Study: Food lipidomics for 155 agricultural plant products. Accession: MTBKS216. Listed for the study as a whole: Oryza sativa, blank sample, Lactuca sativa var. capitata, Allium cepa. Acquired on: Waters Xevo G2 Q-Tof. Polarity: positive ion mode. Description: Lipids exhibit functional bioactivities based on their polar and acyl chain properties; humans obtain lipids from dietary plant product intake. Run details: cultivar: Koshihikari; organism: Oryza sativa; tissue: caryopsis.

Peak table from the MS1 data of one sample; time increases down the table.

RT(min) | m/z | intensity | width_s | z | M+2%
10.84 | 1058.9569 | 9.4e2 | 4 | - | -
10.86 | 987.7524 | 9.1e2 | 8 | - | -
10.86 | 199.1699 | 5.9e2 | 8 | - | -
10.87 | 1104.0102 | 1.1e3 | 5 | - | -
10.87 | 169.0858 | 1.1e3 | 18 | - | -
10.87 | 898.8062 | 8.0e2 | 7 | - | -
10.88 | 1056.9554 | 1.5e3 | 8 | - | -
10.88 | 690.5045 | 6.7e2 | 6 | - | -
10.90 | 190.9585 | 1.3e3 | 22 | - | -
10.90 | 283.1535 | 7.2e2 | 7 | - | -
10.91 | 953.8378 | 9.0e2 | 6 | - | -
10.91 | 900.7870 | 7.7e2 | 5 | - | -
10.91 | 155.1031 | 6.9e2 | 6 | - | -
10.92 | 149.9289 | 1.6e3 | 6 | - | -
10.93 | 169.0882 | 7.2e2 | 3 | - | -
10.94 | 420.3229 | 1.2e3 | 11 | - | -
10.94 | 444.4010 | 1.1e3 | 9 | - | -
10.94 | 1158.0427 | 9.4e2 | 6 | - | -
10.94 | 227.1204 | 7.7e2 | 4 | - | -
10.94 | 195.1244 | 7.3e2 | 12 | - | -
10.94 | 953.8679 | 6.3e2 | 5 | - | -
10.95 | 171.1438 | 1.3e3 | 3 | - | -
10.95 | 171.1312 | 6.8e2 | 2 | - | -
10.95 | 413.2624 | 6.7e2 | 7 | - | -
10.96 | 960.9076 | 1.1e3 | 2 | - | -
10.96 | 979.8499 | 1.1e3 | 4 | 1 | -
10.96 | 237.1756 | 8.1e2 | 7 | - | -
10.96 | 211.1310 | 7.2e2 | 9 | - | -
10.96 | 449.3395 | 6.8e2 | 6 | - | -
10.96 | 1157.0462 | 1.5e3 | 9 | - | -
10.96 | 114.0897 | 6.8e2 | 11 | - | -
10.96 | 163.1263 | 6.0e2 | 3 | - | -
10.98 | 1184.0585 | 1.1e3 | 7 | 1 | -
10.98 | 227.1260 | 8.5e2 | 7 | - | -
10.98 | 1040.9512 | 7.1e2 | 2 | - | -
10.98 | 229.1410 | 6.1e2 | 10 | - | -
11.00 | 1033.8635 | 7.0e2 | 7 | - | -
11.00 | 245.1325 | 6.3e2 | 3 | - | -
11.00 | 1183.0609 | 1.8e3 | 4 | - | -
11.00 | 1053.9565 | 1.7e3 | 7 | - | -
11.01 | 848.7645 | 8.3e2 | 5 | - | -
11.01 | 213.1087 | 6.6e2 | 4 | - | -
11.02 | 1016.9441 | 1.4e3 | 5 | - | -
11.03 | 1054.9631 | 1.6e3 | 5 | - | -
11.04 | 205.0807 | 6.7e2 | 3 | - | -
11.05 | 980.8819 | 1.1e3 | 6 | - | -
11.06 | 979.8608 | 9.5e2 | 5 | - | -
11.06 | 193.1160 | 7.1e2 | 4 | - | -
11.06 | 1026.9280 | 7.0e2 | 2 | - | -
11.06 | 1184.0808 | 9.3e2 | 3 | 1 | -
11.06 | 260.1442 | 6.2e2 | 4 | - | -
11.07 | 193.1453 | 1.3e3 | 3 | - | -
11.07 | 227.1294 | 7.8e2 | 5 | - | -
11.07 | 1041.9466 | 7.7e2 | 3 | - | -
11.07 | 937.8965 | 7.5e2 | 1 | - | -
11.08 | 188.9610 | 1.7e3 | 4 | - | -
11.08 | 1003.9542 | 6.8e2 | 2 | - | -
11.08 | 900.8022 | 6.5e2 | 2 | - | -
11.08 | 205.0861 | 6.2e2 | 10 | - | -
11.09 | 428.3685 | 1.4e3 | 2 | - | -
11.09 | 876.8115 | 1.2e3 | 3 | - | -
11.09 | 441.2986 | 1.1e3 | 1 | - | -
11.09 | 979.8761 | 7.0e2 | 3 | - | -
11.09 | 229.1435 | 6.7e2 | 6 | - | -
11.09 | 157.0861 | 8.9e2 | 5 | - | -
11.09 | 413.2632 | 6.9e2 | 3 | - | -
11.09 | 251.1863 | 1.6e3 | 18 | - | -
11.09 | 199.1650 | 6.6e2 | 2 | - | -
11.09 | 977.9109 | 6.1e2 | 2 | - | -
11.10 | 251.1827 | 1.8e3 | 10 | - | -
11.10 | 188.9544 | 1.3e3 | 2 | - | -
11.10 | 1041.9594 | 1.1e3 | 7 | - | -
11.10 | 371.3130 | 1.1e3 | 18 | - | -
11.10 | 167.0389 | 6.6e2 | 2 | - | -
11.10 | 900.7936 | 6.2e2 | 6 | - | -
11.11 | 183.0999 | 1.5e3 | 2 | - | -
11.11 | 449.3303 | 9.6e2 | 5 | - | -
11.13 | 1005.8930 | 1.1e3 | 5 | - | -
11.13 | 227.1285 | 1.1e3 | 11 | - | -
11.13 | 1128.0842 | 7.1e2 | 6 | - | -
11.13 | 1006.8791 | 5.9e2 | 8 | 1 | -
11.14 | 977.9269 | 1.0e3 | 10 | - | -
11.14 | 211.1329 | 9.2e2 | 20 | - | -
11.15 | 167.1044 | 7.3e2 | 9 | - | -
11.16 | 983.8607 | 9.6e2 | 5 | - | -
11.16 | 213.1102 | 8.7e2 | 6 | - | -
11.16 | 1127.0598 | 8.3e2 | 7 | - | -
11.16 | 107.0685 | 7.5e2 | 5 | - | -
11.16 | 1078.9937 | 6.8e2 | 5 | 1 | 53
11.16 | 1006.9355 | 6.3e2 | 5 | - | -
11.16 | 163.1327 | 6.3e2 | 6 | - | -
11.17 | 983.8315 | 1.7e3 | 7 | - | -
11.17 | 969.8451 | 1.0e3 | 6 | - | -
11.17 | 963.0787 | 7.8e2 | 4 | - | -
11.17 | 114.0899 | 6.1e2 | 8 | - | -
11.19 | 1033.9400 | 1.0e3 | 3 | - | -
11.19 | 169.0861 | 9.6e2 | 20 | - | -
11.19 | 195.1222 | 7.8e2 | 8 | - | -
11.19 | 978.9319 | 5.9e2 | 6 | 1 | -
11.22 | 984.8518 | 1.2e3 | 4 | 1 | -
11.22 | 428.3856 | 7.6e2 | 10 | - | -
11.23 | 103.1120 | 1.4e3 | 46 | - | -
11.23 | 1032.9563 | 1.1e3 | 11 | 1 | -
11.23 | 444.4087 | 9.2e2 | 13 | - | -
11.23 | 1005.9615 | 8.1e2 | 10 | - | -
11.23 | 1060.9775 | 6.7e2 | 8 | - | -
11.23 | 427.3945 | 6.5e2 | 7 | - | -
11.23 | 1093.0048 | 6.1e2 | 6 | - | -
11.24 | 1002.9507 | 1.4e3 | 10 | - | -
11.26 | 1016.9647 | 1.2e3 | 7 | - | -
11.26 | 258.1197 | 7.1e2 | 6 | - | -
11.26 | 902.8272 | 7.0e2 | 4 | - | -
11.27 | 195.1264 | 8.7e2 | 5 | - | -
11.27 | 207.1603 | 6.2e2 | 13 | - | -
11.28 | 227.1244 | 6.8e2 | 6 | - | -
11.30 | 1010.8659 | 1.7e3 | 9 | - | -
11.30 | 995.8554 | 1.6e3 | 4 | - | -
11.30 | 129.1021 | 1.3e3 | 39 | - | -
11.30 | 1058.9639 | 1.0e3 | 8 | 1 | -
11.30 | 1026.9338 | 6.9e2 | 5 | 1 | -
11.31 | 187.1003 | 6.5e2 | 3 | - | -
11.32 | 223.0961 | 6.6e2 | 5 | - | -
11.34 | 392.2758 | 1.0e3 | 6 | - | -
11.34 | 227.2086 | 5.9e2 | 5 | - | -
11.34 | 111.0821 | 6.9e2 | 6 | - | -
11.35 | 171.1493 | 9.7e2 | 14 | - | -
11.35 | 187.1261 | 6.3e2 | 5 | - | -
11.36 | 193.1441 | 1.1e3 | 13 | - | -
11.36 | 195.1227 | 7.6e2 | 7 | - | -
11.36 | 1010.8466 | 7.4e2 | 3 | - | -
11.36 | 151.1005 | 7.1e2 | 5 | - | -
11.38 | 1020.9029 | 1.1e3 | 9 | - | -
11.38 | 1031.9863 | 9.0e2 | 7 | - | -
11.39 | 427.3793 | 1.7e3 | 9 | - | -
11.41 | 188.9615 | 1.1e3 | 5 | - | -
11.41 | 1042.9728 | 1.0e3 | 6 | - | -
11.41 | 1028.9376 | 9.7e2 | 5 | - | -
11.41 | 171.1016 | 9.7e2 | 6 | - | -
11.41 | 117.0922 | 6.5e2 | 4 | - | -
11.41 | 244.1864 | 6.3e2 | 6 | - | -
11.42 | 1035.8658 | 9.4e2 | 8 | 1 | -
11.45 | 227.1287 | 8.4e2 | 7 | - | -
11.45 | 169.0924 | 6.5e2 | 6 | - | -
11.46 | 1020.8699 | 1.1e3 | 3 | - | -
11.46 | 1028.9556 | 8.0e2 | 4 | - | -
11.46 | 981.8707 | 6.5e2 | 4 | - | -
11.46 | 318.1952 | 6.0e2 | 4 | - | -
11.47 | 157.0912 | 5.9e2 | 10 | - | -
11.47 | 251.1844 | 1.7e3 | 9 | - | -
11.48 | 103.1167 | 7.9e2 | 3 | - | -
11.48 | 1018.9481 | 6.6e2 | 4 | - | -
11.49 | 171.1116 | 6.9e2 | 5 | - | -
11.50 | 151.0985 | 1.3e3 | 3 | - | -
11.50 | 978.9241 | 1.1e3 | 4 | - | -
11.51 | 102.0936 | 6.1e2 | 4 | - | -
11.51 | 129.1040 | 1.4e3 | 8 | - | -
11.51 | 1055.9364 | 9.3e2 | 3 | - | -
11.51 | 171.1438 | 9.3e2 | 2 | - | -
11.51 | 211.1350 | 7.8e2 | 8 | - | -
11.51 | 1035.8593 | 6.1e2 | 2 | - | -
11.52 | 420.3269 | 9.2e2 | 4 | - | -
11.52 | 1005.9485 | 7.2e2 | 3 | - | -
11.52 | 309.2249 | 1.6e3 | 1 | - | -
11.52 | 188.9651 | 1.2e3 | 1 | - | -
11.52 | 227.1279 | 8.8e2 | 6 | - | -
11.52 | 1041.9478 | 6.3e2 | 2 | - | -
11.53 | 1019.8834 | 7.5e2 | 2 | - | -
11.53 | 187.0945 | 6.6e2 | 2 | - | -
11.54 | 384.3471 | 7.4e2 | 2 | - | -
11.54 | 1042.9633 | 7.4e2 | 1 | - | -
11.54 | 107.0723 | 7.0e2 | 3 | - | -
11.55 | 1017.9551 | 1.0e3 | 3 | - | -
11.55 | 155.1086 | 6.3e2 | 3 | - | -
11.55 | 190.9600 | 1.5e3 | 12 | - | -
11.55 | 371.3130 | 1.2e3 | 5 | - | -
11.55 | 151.0989 | 1.1e3 | 2 | - | -
11.55 | 519.2827 | 6.1e2 | 2 | - | -
11.55 | 205.0852 | 7.1e2 | 3 | - | -
11.55 | 225.1128 | 6.2e2 | 12 | - | -
11.56 | 183.1039 | 1.2e3 | 4 | - | -
11.56 | 371.3191 | 8.0e2 | 7 | - | -
11.56 | 420.3191 | 1.3e3 | 3 | - | -
11.56 | 151.0963 | 9.5e2 | 7 | - | -
11.56 | 1066.9672 | 7.7e2 | 2 | - | -
11.57 | 1044.9781 | 9.5e2 | 5 | - | -
11.57 | 338.3405 | 7.0e2 | 1 | - | -
11.57 | 1005.9456 | 6.1e2 | 4 | - | -
11.57 | 427.3786 | 1.8e3 | 8 | - | -
11.58 | 229.1532 | 6.1e2 | 2 | - | -
11.58 | 260.1494 | 6.1e2 | 5 | - | -
11.58 | 188.9588 | 1.8e3 | 6 | - | -
11.58 | 209.1161 | 6.1e2 | 5 | - | -
11.59 | 420.3259 | 1.4e3 | 2 | - | -
11.59 | 1007.9001 | 7.0e2 | 4 | - | -
11.59 | 205.0908 | 6.5e2 | 4 | - | -
11.60 | 211.1350 | 9.1e2 | 3 | - | -
11.60 | 183.1005 | 6.4e2 | 1 | - | -
11.60 | 171.1527 | 1.5e3 | 8 | - | -
11.60 | 117.0899 | 6.8e2 | 1 | - | -
11.60 | 1082.9692 | 5.9e2 | 3 | - | -
11.61 | 188.9615 | 1.8e3 | 5 | - | -
11.61 | 1045.9151 | 1.1e3 | 3 | - | -
11.61 | 227.1309 | 9.2e2 | 3 | - | -
11.61 | 237.1736 | 7.6e2 | 3 | - | -
11.61 | 187.0998 | 8.2e2 | 2 | - | -
11.62 | 1042.9784 | 1.3e3 | 3 | - | -
11.62 | 227.1270 | 1.1e3 | 3 | - | -
11.62 | 444.4078 | 8.3e2 | 6 | - | -
11.63 | 153.0921 | 5.9e2 | 5 | - | -
11.63 | 114.0920 | 6.1e2 | 6 | - | -
11.64 | 193.1443 | 1.6e3 | 2 | - | -
11.64 | 338.3370 | 7.3e2 | 4 | - | -
11.64 | 183.1033 | 6.2e2 | 2 | - | -
11.64 | 1028.9736 | 5.9e2 | 4 | - | -
11.64 | 1043.9456 | 8.7e2 | 2 | - | -
11.65 | 139.0508 | 9.0e2 | 3 | - | -
11.65 | 444.3985 | 7.1e2 | 2 | - | -
11.66 | 169.0886 | 1.4e3 | 18 | - | -
11.66 | 1054.9697 | 9.5e2 | 2 | - | -
11.66 | 309.2372 | 7.1e2 | 1 | - | -
11.66 | 251.1843 | 1.8e3 | 6 | - | -
11.66 | 139.0447 | 7.1e2 | 8 | - | -
11.66 | 901.8136 | 6.0e2 | 1 | - | -
11.66 | 102.0912 | 8.4e2 | 2 | - | -
11.67 | 371.3092 | 1.1e3 | 2 | - | -
11.67 | 151.0999 | 1.1e3 | 7 | - | -
11.67 | 251.1880 | 1.7e3 | 4 | - | -
11.67 | 211.1315 | 1.1e3 | 3 | - | -
11.67 | 309.2155 | 7.8e2 | 1 | - | -
11.67 | 211.1718 | 6.3e2 | 1 | - | -
11.68 | 420.3192 | 1.5e3 | 13 | - | -
11.68 | 155.1121 | 6.8e2 | 4 | - | -
11.68 | 413.2682 | 1.3e3 | 8 | - | -
11.69 | 171.1510 | 1.0e3 | 5 | - | -
11.69 | 1028.9298 | 7.2e2 | 3 | - | -
11.69 | 207.1590 | 1.1e3 | 3 | - | -
11.69 | 101.0605 | 6.4e2 | 3 | - | -
11.70 | 399.3460 | 1.6e3 | 18 | - | -
11.70 | 241.1446 | 6.3e2 | 3 | - | -
11.70 | 241.1060 | 7.3e2 | 2 | - | -
11.71 | 444.4020 | 1.3e3 | 4 | - | -
11.71 | 193.1409 | 1.0e3 | 3 | - | -
11.72 | 902.8181 | 1.0e3 | 4 | - | -
11.72 | 1029.9532 | 7.8e2 | 4 | - | -
11.72 | 195.1226 | 6.5e2 | 3 | - | -
11.73 | 449.3461 | 8.0e2 | 3 | - | -
11.73 | 1003.9524 | 6.9e2 | 2 | - | -
11.74 | 1028.9886 | 1.0e3 | 2 | - | -
11.74 | 193.1449 | 9.1e2 | 5 | - | -
11.74 | 157.0877 | 7.5e2 | 6 | - | -
11.74 | 183.1041 | 7.7e2 | 5 | - | -
11.75 | 211.1359 | 1.2e3 | 3 | - | -
11.75 | 167.1074 | 7.1e2 | 5 | - | -
11.75 | 1032.9721 | 5.9e2 | 2 | - | -
11.76 | 1028.9502 | 1.0e3 | 6 | - | -
11.76 | 449.3399 | 9.0e2 | 6 | - | -
11.76 | 295.1788 | 8.0e2 | 2 | - | -
11.76 | 199.0996 | 6.1e2 | 4 | - | -
11.76 | 207.1625 | 8.5e2 | 5 | - | -
11.76 | 428.3758 | 8.0e2 | 5 | - | -
11.76 | 450.3482 | 6.9e2 | 3 | - | -
11.76 | 309.2237 | 6.3e2 | 4 | - | -
11.77 | 1032.9581 | 1.4e3 | 5 | - | -
11.77 | 371.3224 | 7.4e2 | 12 | - | -
11.78 | 193.1417 | 9.2e2 | 4 | - | -
11.78 | 1029.9432 | 6.8e2 | 3 | 1 | -
11.78 | 995.8764 | 6.2e2 | 3 | - | -
11.78 | 274.1658 | 6.3e2 | 2 | - | -
11.78 | 416.3741 | 6.2e2 | 1 | - | -
11.79 | 171.1489 | 9.3e2 | 11 | - | -
11.80 | 1031.9349 | 1.3e3 | 3 | - | -
11.80 | 993.9482 | 8.5e2 | 9 | - | -
11.80 | 195.1194 | 7.5e2 | 4 | - | -
11.82 | 995.8960 | 1.5e3 | 6 | - | -
11.82 | 229.1987 | 8.0e2 | 5 | - | -
11.83 | 1031.9664 | 1.3e3 | 9 | - | -
11.83 | 199.1720 | 1.1e3 | 3 | - | -
11.85 | 1108.0309 | 8.1e2 | 5 | - | -
11.85 | 1037.8806 | 7.1e2 | 4 | - | -
11.86 | 1032.9791 | 1.5e3 | 6 | - | -
11.86 | 129.1030 | 1.3e3 | 23 | - | -
11.89 | 141.0884 | 6.3e2 | 8 | - | -
11.90 | 1032.9685 | 7.5e2 | 4 | - | -
11.91 | 1021.9002 | 1.4e3 | 9 | - | -
11.91 | 420.3208 | 1.1e3 | 2 | - | -
11.93 | 1038.9013 | 1.0e3 | 3 | - | -
11.93 | 1037.8689 | 8.4e2 | 5 | - | -
11.93 | 436.3497 | 6.2e2 | 3 | - | -
11.94 | 1022.9217 | 1.2e3 | 8 | 1 | -
11.96 | 413.2620 | 6.6e2 | 7 | - | -
11.97 | 209.1168 | 7.9e2 | 9 | - | -
11.97 | 167.1010 | 6.7e2 | 4 | - | -
11.97 | 1022.9146 | 6.4e2 | 5 | - | -
11.97 | 1058.9826 | 1.3e3 | 4 | - | -
11.97 | 449.3321 | 6.5e2 | 11 | - | -
11.97 | 229.1463 | 6.2e2 | 6 | - | -
11.98 | 195.1277 | 7.6e2 | 4 | - | -
11.98 | 267.1558 | 5.9e2 | 5 | - | -
11.99 | 169.0831 | 9.3e2 | 4 | - | -
11.99 | 1042.9912 | 9.3e2 | 2 | 1 | -
12.00 | 874.7733 | 1.3e3 | 3 | - | -
12.00 | 193.1451 | 1.1e3 | 4 | - | -
12.00 | 872.7539 | 1.1e3 | 3 | - | -
12.00 | 903.8179 | 7.4e2 | 4 | - | -
12.00 | 877.7880 | 7.4e2 | 2 | - | -
12.01 | 420.3188 | 1.2e3 | 4 | 1 | -
12.01 | 171.1483 | 1.1e3 | 4 | - | -
12.01 | 1021.9168 | 9.6e2 | 3 | - | -
12.01 | 167.0384 | 7.7e2 | 2 | - | -
12.02 | 151.0968 | 8.9e2 | 5 | - | -
12.02 | 517.2983 | 6.3e2 | 3 | - | -
12.02 | 1047.9301 | 1.0e3 | 2 | - | -
12.02 | 444.4093 | 9.0e2 | 3 | - | -
12.02 | 213.1118 | 6.1e2 | 9 | - | -
12.03 | 450.3480 | 8.3e2 | 3 | - | -
12.03 | 253.1420 | 6.8e2 | 2 | - | -
12.03 | 338.3336 | 6.4e2 | 4 | - | -
12.04 | 413.2643 | 7.9e2 | 2 | - | -
12.04 | 478.3509 | 6.6e2 | 2 | - | -
12.04 | 111.0869 | 6.2e2 | 3 | - | -
12.04 | 211.1329 | 9.7e2 | 11 | - | -
12.04 | 449.3410 | 8.8e2 | 3 | - | -
12.05 | 190.9627 | 7.8e2 | 4 | - | -
12.06 | 444.4027 | 8.7e2 | 3 | - | -
12.06 | 371.3137 | 1.5e3 | 1 | - | -
12.06 | 171.1304 | 7.7e2 | 2 | - | -
12.07 | 251.1874 | 1.5e3 | 1 | - | -
12.07 | 195.1242 | 6.7e2 | 3 | - | -
12.07 | 614.4773 | 6.4e2 | 1 | - | -
12.07 | 413.2715 | 6.0e2 | 2 | - | -
12.07 | 399.3482 | 1.4e3 | 5 | - | -
12.07 | 876.7979 | 5.9e2 | 3 | - | -
12.08 | 207.1597 | 5.9e2 | 2 | - | -
12.08 | 1057.9918 | 1.1e3 | 5 | 1 | -
12.08 | 309.2297 | 8.6e2 | 2 | - | -
12.09 | 1047.9241 | 9.6e2 | 5 | 1 | -
12.09 | 155.1084 | 8.7e2 | 5 | - | -
12.09 | 441.2996 | 6.7e2 | 1 | - | -
12.09 | 179.1315 | 6.3e2 | 2 | - | -
12.09 | 338.3409 | 6.0e2 | 9 | - | -
12.10 | 183.0985 | 8.3e2 | 7 | - | -
12.10 | 280.1643 | 7.2e2 | 2 | - | -
12.10 | 130.1593 | 7.1e2 | 5 | - | -
12.10 | 420.3166 | 1.5e3 | 6 | - | -
12.10 | 1018.9462 | 1.2e3 | 3 | - | -
12.11 | 1063.9190 | 1.1e3 | 1 | - | -
12.11 | 288.1790 | 6.8e2 | 2 | - | -
12.11 | 193.1437 | 1.0e3 | 6 | - | -
12.11 | 237.1722 | 7.2e2 | 2 | - | -
12.12 | 251.1858 | 1.8e3 | 3 | - | -
12.12 | 413.2662 | 9.1e2 | 4 | - | -
12.12 | 1085.0017 | 8.3e2 | 3 | - | -
12.12 | 315.2512 | 7.2e2 | 1 | - | -
12.13 | 902.8188 | 8.5e2 | 2 | - | -
12.13 | 271.1875 | 6.1e2 | 2 | - | -
12.13 | 188.9588 | 1.7e3 | 36 | - | -
12.13 | 371.3136 | 1.4e3 | 2 | - | -
12.13 | 1083.9827 | 6.1e2 | 3 | - | -
12.14 | 227.1287 | 1.2e3 | 15 | - | -
12.14 | 205.0849 | 8.1e2 | 7 | - | -
12.14 | 293.2010 | 7.2e2 | 3 | - | -
12.15 | 251.1908 | 1.2e3 | 2 | - | -
12.15 | 201.1119 | 8.5e2 | 2 | - | -
12.15 | 185.1172 | 6.1e2 | 4 | - | -
12.16 | 217.1083 | 7.2e2 | 2 | - | -
12.16 | 139.0463 | 6.5e2 | 21 | - | -
12.16 | 155.1064 | 5.9e2 | 9 | - | -
12.16 | 130.1220 | 7.1e2 | 1 | - | -
12.16 | 1005.9484 | 6.8e2 | 2 | - | -
12.17 | 151.0993 | 1.1e3 | 8 | - | -
12.17 | 449.3325 | 8.1e2 | 5 | - | -
12.17 | 183.1021 | 1.0e3 | 3 | - | -
12.17 | 413.2613 | 1.0e3 | 1 | - | -
12.17 | 1004.9516 | 6.7e2 | 7 | - | -
12.18 | 1044.9915 | 7.1e2 | 3 | - | -
12.18 | 1043.9632 | 1.9e3 | 2 | - | -
12.19 | 193.1424 | 1.2e3 | 6 | - | -
12.19 | 1005.9636 | 6.8e2 | 1 | - | -
12.19 | 399.3441 | 1.5e3 | 5 | 1 | -
12.19 | 114.0916 | 1.1e3 | 1 | - | -
12.19 | 195.1218 | 7.8e2 | 4 | - | -
12.19 | 255.1664 | 6.6e2 | 2 | - | -
12.20 | 199.1652 | 7.1e2 | 2 | - | -
12.20 | 139.0430 | 6.1e2 | 4 | - | -
12.21 | 193.1466 | 9.9e2 | 3 | - | -
12.21 | 228.1888 | 8.2e2 | 3 | - | -
12.21 | 171.1338 | 6.7e2 | 2 | - | -
12.21 | 211.1355 | 6.5e2 | 5 | - | -
12.21 | 169.0802 | 1.1e3 | 3 | - | -
12.21 | 211.1318 | 8.5e2 | 3 | - | -
12.22 | 279.1582 | 1.7e3 | 2 | - | -
12.22 | 227.1322 | 9.4e2 | 2 | - | -
12.22 | 450.3362 | 6.6e2 | 3 | - | -
12.23 | 428.3719 | 7.6e2 | 2 | - | -
12.23 | 167.0329 | 7.4e2 | 2 | - | -
12.23 | 449.3347 | 1.1e3 | 3 | - | -
12.24 | 111.0911 | 8.6e2 | 2 | - | -
12.24 | 197.1170 | 6.8e2 | 2 | - | -
12.24 | 1031.9688 | 6.3e2 | 2 | - | -
12.24 | 225.1147 | 6.0e2 | 3 | - | -
